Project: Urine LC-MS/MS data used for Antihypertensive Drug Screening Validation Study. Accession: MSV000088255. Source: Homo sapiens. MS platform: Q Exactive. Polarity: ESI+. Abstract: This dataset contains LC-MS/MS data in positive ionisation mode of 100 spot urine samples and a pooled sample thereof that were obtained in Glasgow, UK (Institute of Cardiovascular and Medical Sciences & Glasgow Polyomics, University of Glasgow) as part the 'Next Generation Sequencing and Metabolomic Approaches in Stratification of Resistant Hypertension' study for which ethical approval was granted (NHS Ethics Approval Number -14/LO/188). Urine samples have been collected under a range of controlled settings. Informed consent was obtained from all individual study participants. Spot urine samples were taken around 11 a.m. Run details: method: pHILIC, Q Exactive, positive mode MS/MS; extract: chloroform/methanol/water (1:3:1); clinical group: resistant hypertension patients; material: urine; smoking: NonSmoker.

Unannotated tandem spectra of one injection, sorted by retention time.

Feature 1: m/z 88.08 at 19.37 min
60.0809:2 70.0650:74 71.0492:2 71.0685:8 77.9743:2 88.0761:100

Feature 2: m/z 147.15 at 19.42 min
58.0656:16 64.9274:100 102.0908:23 105.9542:6 123.9648:98

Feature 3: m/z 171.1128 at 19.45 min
55.0547:5 57.0573:6 70.9011:2 72.0446:27 72.0804:3 83.0858:3 84.0809:9 89.0707:10 108.0804:14 111.0919:15 125.1077:100 171.1133:73

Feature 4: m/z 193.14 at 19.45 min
59.0495:100 110.0597:19 117.0918:6 152.0712:21

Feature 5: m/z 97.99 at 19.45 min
56.9652:100 70.0655:22 92.0513:5

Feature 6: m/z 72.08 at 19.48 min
55.0547:31 56.0008:1 56.0243:1 57.0578:16 60.1906:1 62.5771:1 72.0810:100

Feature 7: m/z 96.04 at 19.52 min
78.0337:53 81.0481:100

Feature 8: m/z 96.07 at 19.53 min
77.0654:1 78.0338:1 79.0371:1 81.0481:2 96.0719:100

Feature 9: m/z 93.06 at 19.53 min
61.0669:5 66.0467:10 93.0573:100

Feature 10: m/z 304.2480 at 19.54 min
53.0024:5 55.0548:10 69.0700:69 83.0858:2 111.1164:100 199.1685:13

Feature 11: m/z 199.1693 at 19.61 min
53.0025:10 55.0545:15 69.0700:100 71.0492:2 83.0851:3 111.1165:77

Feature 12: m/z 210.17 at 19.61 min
59.0494:100 117.0907:24 128.9529:17 133.0786:5

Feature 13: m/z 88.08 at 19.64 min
53.0389:4 60.0809:2 70.0650:100 71.0492:4 71.0685:10

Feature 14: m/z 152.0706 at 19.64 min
59.0493:4 65.0386:25 91.9383:4 110.0597:100 111.0442:18 124.0867:4 152.0712:61

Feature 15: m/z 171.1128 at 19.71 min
55.0547:5 57.0578:4 58.0655:2 72.0445:19 83.0851:2 84.0810:3 89.0707:5 96.0684:3 98.0961:2 108.0816:5 111.0909:7 125.1076:100 126.0917:3 154.0868:4 171.1132:89

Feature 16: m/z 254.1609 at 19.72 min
70.0649:55 78.0174:2 98.0599:28 122.0972:4 125.0707:34 128.9543:3 152.1247:2 161.2015:3 167.1171:25 194.1292:4 195.1125:92 201.8074:2 236.8638:2 237.1337:3 254.1590:100

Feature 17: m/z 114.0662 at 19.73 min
72.0445:1 86.0597:6 86.0711:11 104.0822:1 114.0657:100

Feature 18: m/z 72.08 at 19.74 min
52.5113:1 54.2359:1 55.0548:33 56.0498:2 57.0574:15 68.1910:1 72.0810:100

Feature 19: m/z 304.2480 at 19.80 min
53.0024:5 55.0544:11 69.0700:75 71.0491:2 83.0850:4 111.1164:100 199.1684:14

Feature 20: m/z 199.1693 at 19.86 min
53.0027:8 55.0548:12 69.0700:100 71.0492:3 83.0858:3 111.1163:82

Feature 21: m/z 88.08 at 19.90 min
53.0389:4 70.0650:100 71.0492:5 71.0685:9

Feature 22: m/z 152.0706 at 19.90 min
59.0493:3 65.0387:22 69.0699:3 92.0488:6 110.0598:100 111.0442:23 152.0711:61

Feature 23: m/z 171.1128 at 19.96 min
55.0547:9 57.0573:12 67.0554:2 70.9725:2 72.0445:22 84.0810:4 89.0707:8 108.0805:10 111.0921:16 125.1076:100 154.0867:4 171.1131:90

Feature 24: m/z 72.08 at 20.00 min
53.0389:1 55.0547:35 56.0498:1 57.0578:15 72.0810:100

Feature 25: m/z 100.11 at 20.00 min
55.0543:30 65.0765:4 72.0804:29 83.0851:7 100.1117:100

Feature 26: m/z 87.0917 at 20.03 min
53.0390:12 58.0655:6 70.0650:100 87.0919:17

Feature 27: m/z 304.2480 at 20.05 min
53.0024:4 55.0544:10 69.0701:77 71.0492:2 83.0851:3 111.1164:100 199.1684:11

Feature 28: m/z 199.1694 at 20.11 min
53.0023:8 55.0544:15 69.0700:100 83.0851:2 111.1164:73

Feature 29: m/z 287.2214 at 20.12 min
53.0026:6 55.0543:12 68.9764:3 69.0701:87 83.0851:3 111.1165:100 199.1687:3 270.7481:4

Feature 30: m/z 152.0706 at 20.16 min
59.0493:7 65.0387:21 69.0699:5 83.0750:4 90.0629:4 108.9155:4 110.0597:100 111.0442:19 152.0711:73

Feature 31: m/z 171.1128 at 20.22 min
55.0546:3 57.0573:11 70.0655:2 72.0445:21 84.0809:5 84.1080:2 89.0707:5 108.0804:9 111.0919:14 125.1076:100 126.0916:4 171.1130:86

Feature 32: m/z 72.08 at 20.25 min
53.0027:1 55.0547:29 56.0498:1 57.0578:15 72.0810:100

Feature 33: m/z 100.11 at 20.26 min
55.0547:33 58.0290:6 72.0810:26 83.0858:10 100.1125:100

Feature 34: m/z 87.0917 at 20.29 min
53.0391:13 58.0655:6 70.0650:100 87.0918:14

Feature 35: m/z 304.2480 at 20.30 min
53.0024:5 55.0544:12 69.0700:78 71.0492:2 83.0858:3 111.1164:100 199.1684:12

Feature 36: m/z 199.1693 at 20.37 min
53.0023:8 55.0544:13 69.0701:100 83.0851:2 111.1165:71 158.1550:2

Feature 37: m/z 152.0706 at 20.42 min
59.0494:4 65.0387:22 92.0497:7 110.0598:100 111.0442:8 152.0712:61

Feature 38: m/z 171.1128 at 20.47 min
53.0265:2 53.0341:2 55.0547:10 57.0574:5 58.0651:2 68.0491:3 72.0446:19 83.0858:4 84.0810:4 89.0707:11 95.0592:2 108.0816:10 111.0919:20 117.1364:3 125.0719:3 125.1077:100 171.1133:85

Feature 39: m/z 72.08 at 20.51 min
52.9080:1 53.0389:2 55.0547:31 55.3027:1 56.0498:1 57.0575:14 60.2434:1 72.0810:100

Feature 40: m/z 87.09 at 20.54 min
53.0390:11 58.0655:5 70.0650:100 87.0919:15

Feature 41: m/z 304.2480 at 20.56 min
53.0027:5 55.0547:11 69.0699:68 71.0492:2 83.0852:2 111.1164:100 199.1689:14

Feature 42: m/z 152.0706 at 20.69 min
59.0494:4 65.0387:23 69.0699:4 92.0497:8 110.0598:100 111.0442:9 138.8327:5 152.0711:65

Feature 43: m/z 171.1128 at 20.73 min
55.0543:9 57.0574:5 70.0649:4 72.0445:20 83.0858:3 84.0810:9 89.0707:10 108.0805:11 111.0920:11 113.1081:3 115.1198:2 125.1076:100 154.0868:3 171.1133:83

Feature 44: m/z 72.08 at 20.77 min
55.0547:27 56.0498:2 57.0578:14 59.8862:1 72.0810:100

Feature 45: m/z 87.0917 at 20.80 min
53.0390:13 58.0655:9 70.0649:100 87.0918:16

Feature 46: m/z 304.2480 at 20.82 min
53.0024:6 55.0544:10 69.0700:77 83.0858:3 111.1164:100 199.1683:10

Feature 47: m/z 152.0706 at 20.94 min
59.0498:4 65.0387:26 69.0699:8 108.1220:4 110.0597:100 111.0442:19 113.0989:4 114.1212:4 123.8720:5 134.0610:6 139.9518:4 152.0710:83

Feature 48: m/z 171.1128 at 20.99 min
55.0547:5 57.0578:10 58.0651:3 72.0444:18 83.0858:2 84.0810:9 89.0707:10 108.0805:14 111.0920:10 113.0967:2 125.1076:100 126.0917:3 154.0868:5 171.1132:89

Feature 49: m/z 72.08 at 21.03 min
53.0389:1 55.0547:31 57.0578:13 60.8223:1 65.0039:1 72.0810:100

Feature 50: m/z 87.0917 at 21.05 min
53.0390:11 58.0655:5 70.0651:100 87.0919:14

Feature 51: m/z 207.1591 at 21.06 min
53.0023:6 57.0700:30 89.0595:100 101.0964:10 112.9667:6 133.0859:13 143.0310:11

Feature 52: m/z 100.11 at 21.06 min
55.0543:32 72.0804:33 83.0858:8 100.1116:100

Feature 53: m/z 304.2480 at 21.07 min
53.0027:6 55.0544:14 69.0700:83 83.0860:3 111.1164:100 199.1684:11

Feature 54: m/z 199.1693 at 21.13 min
53.0023:8 55.0544:17 69.0701:100 83.0851:3 111.1165:75

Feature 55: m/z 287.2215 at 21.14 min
53.0026:5 55.0543:16 65.0391:2 68.0922:2 69.0700:92 71.0691:3 111.1164:100 157.8347:3 225.1785:3

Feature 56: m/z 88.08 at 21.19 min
53.0023:2 53.0389:2 70.0650:100 71.0492:4 71.0685:11

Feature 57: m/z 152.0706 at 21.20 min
59.0493:6 65.0386:23 69.0699:6 77.9071:3 92.0497:5 93.9517:4 110.0599:100 111.0442:16 152.0710:65

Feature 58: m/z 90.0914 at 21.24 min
55.0547:2 70.0649:10 72.0806:100 73.0839:12 82.9416:2 87.0641:2 90.0913:54

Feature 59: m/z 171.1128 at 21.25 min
55.0543:3 57.0574:9 72.0447:15 84.0810:9 89.0707:4 108.0805:9 111.0920:9 114.0912:2 125.1077:100 154.0868:3 171.1135:87

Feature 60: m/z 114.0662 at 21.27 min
86.0596:3 86.0711:11 104.0812:2 114.0657:100

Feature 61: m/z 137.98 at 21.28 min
68.0523:16 94.0649:36 95.0689:100 96.9570:61 110.0608:17 111.0631:41 114.9677:34 133.8522:18

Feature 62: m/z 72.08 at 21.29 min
51.3804:1 55.0547:26 56.0498:2 57.0575:13 72.0810:100

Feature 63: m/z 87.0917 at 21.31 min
53.0389:14 58.0655:10 70.0650:100 87.0919:18
